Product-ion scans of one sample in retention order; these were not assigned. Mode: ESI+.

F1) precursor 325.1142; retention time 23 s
112.897 -- 48
114.894 -- 79
116.892 -- 16
166.948 -- 6
188.831 -- 15
190.823 -- 8
212.844 -- 7
218.899 -- 7
218.914 -- 7
248.775 -- 24
248.797 -- 5
250.773 -- 29
264.761 -- 15
307.118 -- 11
308.078 -- 11
325.110 -- 100

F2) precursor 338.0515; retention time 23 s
55.058 -- 5
71.036 -- 18
88.065 -- 9
103.036 -- 5
112.896 -- 79
114.893 -- 100
116.892 -- 11
165.075 -- 6
177.043 -- 33
179.041 -- 42
188.825 -- 10
262.753 -- 14
262.764 -- 45
264.757 -- 93
283.046 -- 12
284.737 -- 8
303.192 -- 8
303.209 -- 13
303.241 -- 8
308.103 -- 11
321.225 -- 18
338.048 -- 6

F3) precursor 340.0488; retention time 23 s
88.066 -- 11
88.111 -- 11
112.895 -- 61
114.894 -- 100
165.963 -- 24
177.040 -- 15
179.043 -- 25
181.033 -- 46
183.001 -- 16
188.822 -- 21
190.822 -- 42
191.985 -- 16
207.173 -- 11
208.012 -- 17
241.973 -- 42
242.084 -- 12
257.987 -- 6
262.756 -- 19
264.753 -- 68
264.768 -- 37
266.751 -- 77
305.234 -- 13

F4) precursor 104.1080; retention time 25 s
58.067 -- 20
59.075 -- 2
60.083 -- 30
104.108 -- 100

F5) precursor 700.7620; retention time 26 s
112.895 -- 7
136.939 -- 8
210.873 -- 11
234.918 -- 25
308.850 -- 70
332.895 -- 33
406.829 -- 24
430.871 -- 4
504.804 -- 76
528.846 -- 4
602.783 -- 100
602.920 -- 2
700.755 -- 61

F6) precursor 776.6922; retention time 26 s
136.939 -- 14
234.919 -- 35
236.914 -- 13
286.801 -- 18
308.852 -- 39
310.850 -- 28
316.919 -- 21
332.896 -- 46
334.892 -- 18
384.774 -- 17
482.758 -- 50
512.876 -- 15
530.852 -- 12
578.740 -- 18
580.739 -- 95
596.870 -- 15
602.792 -- 12
604.787 -- 22
628.823 -- 12
678.712 -- 26
678.891 -- 11
776.686 -- 100

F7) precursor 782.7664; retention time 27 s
136.941 -- 7
234.917 -- 20
236.916 -- 8
292.875 -- 19
308.852 -- 27
316.921 -- 8
332.895 -- 29
334.895 -- 13
390.853 -- 6
406.827 -- 7
414.902 -- 5
432.873 -- 6
488.833 -- 40
504.806 -- 19
512.875 -- 5
528.854 -- 5
530.849 -- 10
586.809 -- 59
602.781 -- 26
610.857 -- 4
684.793 -- 37
782.773 -- 100

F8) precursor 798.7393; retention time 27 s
112.896 -- 3
136.940 -- 4
210.870 -- 5
234.917 -- 19
308.850 -- 53
332.894 -- 35
406.830 -- 20
430.872 -- 7
504.804 -- 72
528.849 -- 10
578.739 -- 2
602.781 -- 100
626.832 -- 10
700.760 -- 21
700.919 -- 4
739.475 -- 3
798.736 -- 80

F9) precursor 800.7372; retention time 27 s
136.940 -- 5
234.917 -- 17
236.918 -- 5
308.850 -- 23
310.849 -- 37
332.895 -- 31
334.895 -- 12
406.827 -- 8
408.823 -- 16
408.928 -- 6
430.871 -- 5
504.803 -- 19
506.803 -- 58
528.854 -- 8
530.852 -- 5
602.788 -- 19
604.781 -- 100
626.831 -- 7
628.823 -- 6
702.760 -- 28
702.864 -- 5
800.736 -- 90

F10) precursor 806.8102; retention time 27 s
136.940 -- 8
218.943 -- 6
234.918 -- 34
316.921 -- 36
332.896 -- 69
414.899 -- 33
430.872 -- 15
512.878 -- 69
528.849 -- 37
610.851 -- 92
626.828 -- 43
708.830 -- 31
806.807 -- 100

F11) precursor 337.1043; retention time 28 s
94.930 -- 2
96.928 -- 2
136.941 -- 15
138.939 -- 58
140.938 -- 17
176.876 -- 3
178.873 -- 6
192.913 -- 2
194.906 -- 3
236.917 -- 34
238.162 -- 2
238.915 -- 39
239.113 -- 1
255.110 -- 1
292.883 -- 6
337.107 -- 100

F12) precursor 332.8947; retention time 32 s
136.940 -- 100
234.917 -- 84
332.896 -- 36

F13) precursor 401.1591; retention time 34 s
59.061 -- 30
91.059 -- 18
112.894 -- 15
119.049 -- 64
122.925 -- 16
136.941 -- 42
160.905 -- 12
163.116 -- 12
180.050 -- 19
189.029 -- 10
265.103 -- 24
271.096 -- 72
303.073 -- 40
303.105 -- 44
303.135 -- 25
317.113 -- 13
319.107 -- 100
345.149 -- 53
365.104 -- 18
383.128 -- 19
383.158 -- 17
383.322 -- 19

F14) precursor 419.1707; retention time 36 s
59.063 -- 12
91.050 -- 4
105.070 -- 5
119.049 -- 36
119.065 -- 10
138.939 -- 1
149.023 -- 5
265.109 -- 37
283.119 -- 14
283.134 -- 6
299.121 -- 2
321.107 -- 7
321.150 -- 2
383.143 -- 15
401.147 -- 14
401.165 -- 30
401.181 -- 23
419.172 -- 100

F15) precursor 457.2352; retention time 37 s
71.062 -- 42
137.033 -- 2
327.129 -- 3
455.724 -- 6
457.232 -- 100

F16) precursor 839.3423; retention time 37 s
425.136 -- 40
453.167 -- 100
839.341 -- 17

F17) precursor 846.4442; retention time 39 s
119.086 -- 10
135.080 -- 3
281.138 -- 7
295.118 -- 2
397.199 -- 2
415.211 -- 100
432.237 -- 45
846.440 -- 21

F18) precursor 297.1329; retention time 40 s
77.043 -- 4
105.071 -- 8
111.045 -- 4
112.900 -- 3
121.030 -- 4
121.102 -- 9
133.063 -- 100
149.022 -- 60
150.026 -- 70
155.138 -- 7
185.140 -- 3
205.082 -- 8
206.088 -- 19
223.025 -- 4
279.121 -- 9
279.214 -- 6
279.221 -- 2
280.155 -- 23
280.176 -- 14
297.132 -- 59

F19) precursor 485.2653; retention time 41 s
71.062 -- 36
468.360 -- 2
483.722 -- 1
485.267 -- 100

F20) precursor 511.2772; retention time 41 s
97.076 -- 39
437.198 -- 20
453.172 -- 100
511.273 -- 44

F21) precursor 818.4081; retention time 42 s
119.085 -- 9
135.080 -- 3
281.134 -- 6
295.114 -- 4
387.179 -- 16
404.209 -- 11
415.209 -- 100
432.242 -- 68
453.172 -- 5
547.472 -- 7
575.508 -- 3
633.593 -- 3
818.418 -- 35

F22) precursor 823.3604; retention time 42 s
408.238 -- 3
409.155 -- 18
409.181 -- 6
409.209 -- 5
409.239 -- 8
409.279 -- 7
432.233 -- 3
433.233 -- 2
437.193 -- 100
453.166 -- 69
453.206 -- 3
454.164 -- 2
455.161 -- 8
550.495 -- 4

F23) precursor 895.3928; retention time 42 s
437.198 -- 3
453.166 -- 93
454.172 -- 3
480.203 -- 3
481.177 -- 100

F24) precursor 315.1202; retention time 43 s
77.041 -- 4
105.035 -- 15
149.026 -- 3
149.059 -- 100
187.110 -- 17
214.111 -- 3
315.121 -- 5

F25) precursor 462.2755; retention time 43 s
119.085 -- 13
120.090 -- 7
121.089 -- 2
121.097 -- 1
135.079 -- 2
136.085 -- 2
137.088 -- 1
147.064 -- 2
282.140 -- 3
341.018 -- 3
373.298 -- 1
416.210 -- 3
417.213 -- 26
427.170 -- 2
427.214 -- 3
427.304 -- 4
429.123 -- 1
444.227 -- 1
445.119 -- 5
445.193 -- 2
445.215 -- 8
462.279 -- 100

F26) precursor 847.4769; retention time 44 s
119.085 -- 14
120.089 -- 4
135.080 -- 4
281.138 -- 8
282.142 -- 4
415.212 -- 100
416.216 -- 100
432.239 -- 52
433.243 -- 53

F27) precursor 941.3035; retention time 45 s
112.895 -- 8
453.169 -- 100
527.102 -- 100
527.186 -- 5
527.220 -- 4
527.271 -- 3
941.305 -- 53

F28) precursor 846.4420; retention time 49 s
119.086 -- 9
135.080 -- 3
281.139 -- 7
397.202 -- 2
415.212 -- 100
432.239 -- 26
846.444 -- 16

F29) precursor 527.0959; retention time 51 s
112.896 -- 63
113.070 -- 2
415.229 -- 3
429.231 -- 3
453.164 -- 34
453.183 -- 9
467.137 -- 3
509.193 -- 3
527.096 -- 100

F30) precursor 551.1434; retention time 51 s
136.940 -- 4
453.167 -- 100
491.121 -- 43
551.142 -- 29

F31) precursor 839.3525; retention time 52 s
425.145 -- 58
425.217 -- 2
453.168 -- 100
455.170 -- 2
839.351 -- 41

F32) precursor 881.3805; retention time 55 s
437.188 -- 2
453.172 -- 29
465.221 -- 2
466.216 -- 2
467.185 -- 100
467.252 -- 3

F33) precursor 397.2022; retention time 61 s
119.086 -- 77
133.069 -- 2
135.083 -- 4
149.026 -- 2
159.115 -- 7
199.104 -- 2
199.113 -- 2
207.108 -- 2
217.118 -- 2
217.134 -- 4
256.970 -- 5
261.116 -- 7
263.125 -- 10
263.140 -- 2
299.231 -- 2
379.320 -- 7
397.200 -- 100

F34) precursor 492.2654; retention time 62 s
59.062 -- 40
88.115 -- 100
102.129 -- 5
184.073 -- 13
251.048 -- 11
307.108 -- 11
307.133 -- 3
337.207 -- 5
363.152 -- 7
363.173 -- 12
363.194 -- 4
374.666 -- 7
411.098 -- 4
419.241 -- 23
433.187 -- 4
475.138 -- 4
475.234 -- 26
475.248 -- 4
475.287 -- 24
475.315 -- 32

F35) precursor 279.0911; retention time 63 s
121.028 -- 5
149.023 -- 100
205.086 -- 13

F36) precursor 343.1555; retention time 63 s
59.061 -- 3
105.033 -- 30
163.074 -- 100
283.255 -- 3
285.167 -- 2
301.135 -- 7
302.144 -- 34
308.235 -- 3
308.267 -- 5
326.237 -- 4
343.153 -- 16

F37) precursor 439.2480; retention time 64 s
59.065 -- 2
85.031 -- 4
113.064 -- 3
117.067 -- 3
119.085 -- 84
129.054 -- 2
133.068 -- 6
261.112 -- 51
277.112 -- 7
305.187 -- 4
334.868 -- 2
422.255 -- 4
439.249 -- 100

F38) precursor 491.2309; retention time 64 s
59.063 -- 16
213.059 -- 1
213.144 -- 1
265.144 -- 4
310.884 -- 2
409.182 -- 1
431.101 -- 2
432.218 -- 1
473.302 -- 3
491.235 -- 100

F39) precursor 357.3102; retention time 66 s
59.062 -- 95
88.115 -- 2
119.086 -- 4
137.134 -- 3
163.149 -- 2
214.952 -- 3
227.043 -- 10
228.054 -- 8
256.960 -- 9
283.112 -- 7
284.113 -- 20
296.927 -- 4
340.180 -- 27
340.264 -- 2
340.284 -- 2
340.310 -- 3
340.361 -- 16
357.311 -- 100

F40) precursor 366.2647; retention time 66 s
88.076 -- 4
88.113 -- 100
265.148 -- 40
279.094 -- 4
325.169 -- 3
366.264 -- 31

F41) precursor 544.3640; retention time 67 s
87.052 -- 1
88.113 -- 16
102.126 -- 1
113.095 -- 1
119.083 -- 1
129.099 -- 1
130.098 -- 3
175.122 -- 1
184.072 -- 2
230.247 -- 1
255.238 -- 1
262.041 -- 1
266.165 -- 1
424.148 -- 3
484.110 -- 1
491.033 -- 1
509.377 -- 1
526.324 -- 1
527.244 -- 1
527.283 -- 1
527.357 -- 1
544.358 -- 100

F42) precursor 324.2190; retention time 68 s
139.106 -- 2
149.024 -- 77
177.061 -- 19
205.079 -- 4
213.141 -- 11
265.147 -- 100
279.160 -- 63
289.256 -- 9
307.180 -- 35
307.225 -- 10
307.236 -- 19
324.218 -- 55

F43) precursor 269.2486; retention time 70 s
100.985 -- 14
121.098 -- 25
123.037 -- 15
123.077 -- 45
123.116 -- 10
127.084 -- 15
135.114 -- 37
149.023 -- 6
166.955 -- 35
177.162 -- 6
182.091 -- 18
191.175 -- 12
227.150 -- 20
251.187 -- 7
251.199 -- 21
252.160 -- 21
252.187 -- 57
252.229 -- 29
269.250 -- 100

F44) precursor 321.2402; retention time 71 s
134.093 -- 3
146.121 -- 2
149.018 -- 3
200.965 -- 2
200.984 -- 2
201.173 -- 2
216.123 -- 2
242.989 -- 1
247.192 -- 3
303.226 -- 1
304.216 -- 3
304.253 -- 1
321.237 -- 100

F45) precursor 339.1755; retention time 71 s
59.063 -- 74
60.056 -- 7
60.065 -- 41
60.083 -- 12
61.083 -- 5
98.972 -- 14
121.100 -- 10
129.068 -- 22
158.994 -- 58
170.111 -- 8
219.019 -- 18
227.048 -- 32
256.093 -- 19
256.132 -- 10
256.953 -- 15
256.973 -- 39
275.259 -- 10
278.955 -- 58
279.145 -- 30
283.107 -- 46
321.263 -- 16
339.171 -- 100

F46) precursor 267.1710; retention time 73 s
57.070 -- 3
80.977 -- 9
98.985 -- 100
155.048 -- 35
164.957 -- 8
211.111 -- 30
249.115 -- 2
249.182 -- 6
249.223 -- 6
267.172 -- 57

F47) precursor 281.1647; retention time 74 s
57.071 -- 4
58.077 -- 2
107.082 -- 2
121.029 -- 4
122.032 -- 4
123.033 -- 2
135.082 -- 3
149.024 -- 60
150.026 -- 79
151.029 -- 100
197.113 -- 3
205.084 -- 5
206.088 -- 9
207.092 -- 21
225.102 -- 3
263.238 -- 2
281.168 -- 42

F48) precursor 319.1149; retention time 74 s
114.086 -- 2
133.065 -- 2
214.959 -- 3
231.141 -- 5
256.228 -- 2
257.269 -- 12
257.282 -- 2
259.134 -- 41
319.115 -- 100

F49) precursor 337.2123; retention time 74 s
59.063 -- 100
133.064 -- 4
142.074 -- 2
279.093 -- 4
337.213 -- 70

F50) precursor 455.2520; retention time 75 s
59.063 -- 36
237.160 -- 1
312.261 -- 3
314.271 -- 4
437.218 -- 2
455.255 -- 100

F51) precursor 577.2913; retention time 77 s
59.063 -- 4
59.073 -- 1
60.063 -- 1
133.092 -- 1
177.108 -- 1
255.161 -- 1
280.158 -- 2
282.165 -- 2
297.148 -- 1
299.085 -- 1
419.202 -- 1
495.229 -- 1
517.179 -- 1
560.381 -- 3
577.293 -- 100

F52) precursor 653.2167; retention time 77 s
59.063 -- 8
470.831 -- 1
490.239 -- 1
595.174 -- 1
616.164 -- 5
653.208 -- 100

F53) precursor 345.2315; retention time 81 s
88.114 -- 2
98.984 -- 2
154.077 -- 3
155.032 -- 2
174.989 -- 3
271.091 -- 3
274.266 -- 3
278.213 -- 3
285.165 -- 11
292.264 -- 2
296.236 -- 1
310.281 -- 3
314.169 -- 1
315.177 -- 6
315.189 -- 5
315.211 -- 2
327.273 -- 3
328.081 -- 24
328.263 -- 2
329.208 -- 3
330.206 -- 5
345.232 -- 100

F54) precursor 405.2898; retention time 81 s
59.060 -- 3
118.063 -- 2
132.083 -- 5
174.127 -- 100
251.031 -- 3
332.126 -- 7
345.189 -- 4
347.243 -- 9
388.194 -- 15
405.291 -- 100

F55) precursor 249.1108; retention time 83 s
77.041 -- 5
105.067 -- 9
105.074 -- 3
133.064 -- 100
151.076 -- 9
166.132 -- 3
172.087 -- 4
193.110 -- 3
231.111 -- 5
249.114 -- 44

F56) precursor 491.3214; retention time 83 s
59.062 -- 2
86.095 -- 1
104.110 -- 1
166.058 -- 1
166.071 -- 1
184.072 -- 11
215.145 -- 1
223.041 -- 1
271.204 -- 2
279.108 -- 2
314.285 -- 1
375.106 -- 6
431.171 -- 12
431.235 -- 1
491.328 -- 100

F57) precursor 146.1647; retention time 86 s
58.067 -- 5
72.083 -- 76
75.091 -- 9
84.081 -- 14
86.058 -- 6
104.990 -- 3
112.112 -- 27
129.138 -- 21
146.163 -- 100

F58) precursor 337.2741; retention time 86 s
59.063 -- 100
279.092 -- 8
337.273 -- 12

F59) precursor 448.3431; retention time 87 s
223.051 -- 7
271.203 -- 3
279.120 -- 3
319.045 -- 4
335.175 -- 5
375.114 -- 14
429.783 -- 2
431.172 -- 100
448.344 -- 23

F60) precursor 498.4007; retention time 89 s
89.058 -- 2
101.108 -- 1
133.087 -- 3
177.113 -- 4
221.133 -- 1
236.148 -- 7
236.162 -- 2
243.224 -- 2
316.909 -- 2
327.197 -- 7
344.940 -- 4
360.922 -- 1
372.972 -- 17
378.130 -- 1
438.185 -- 3
463.103 -- 4
463.299 -- 1
480.138 -- 1
480.340 -- 1
480.383 -- 6
481.376 -- 30
498.394 -- 100

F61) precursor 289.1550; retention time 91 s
59.065 -- 10
69.084 -- 3
136.930 -- 11
215.143 -- 19
254.215 -- 41
289.154 -- 100

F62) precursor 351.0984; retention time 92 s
59.067 -- 1
84.080 -- 1
123.080 -- 2
201.127 -- 1
333.057 -- 1
333.279 -- 1
351.101 -- 100

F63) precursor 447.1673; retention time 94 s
149.018 -- 6
175.135 -- 8
177.032 -- 3
223.046 -- 6
259.012 -- 10
267.163 -- 54
285.182 -- 4
327.174 -- 6
327.189 -- 28
327.214 -- 17
387.207 -- 7
447.171 -- 100

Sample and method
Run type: pooled QC
Method: QTOF positive mode
Project: Metabolomics Workbench ST000722 - GNPS - Metabolomics of Diapause in Aedes albopictus
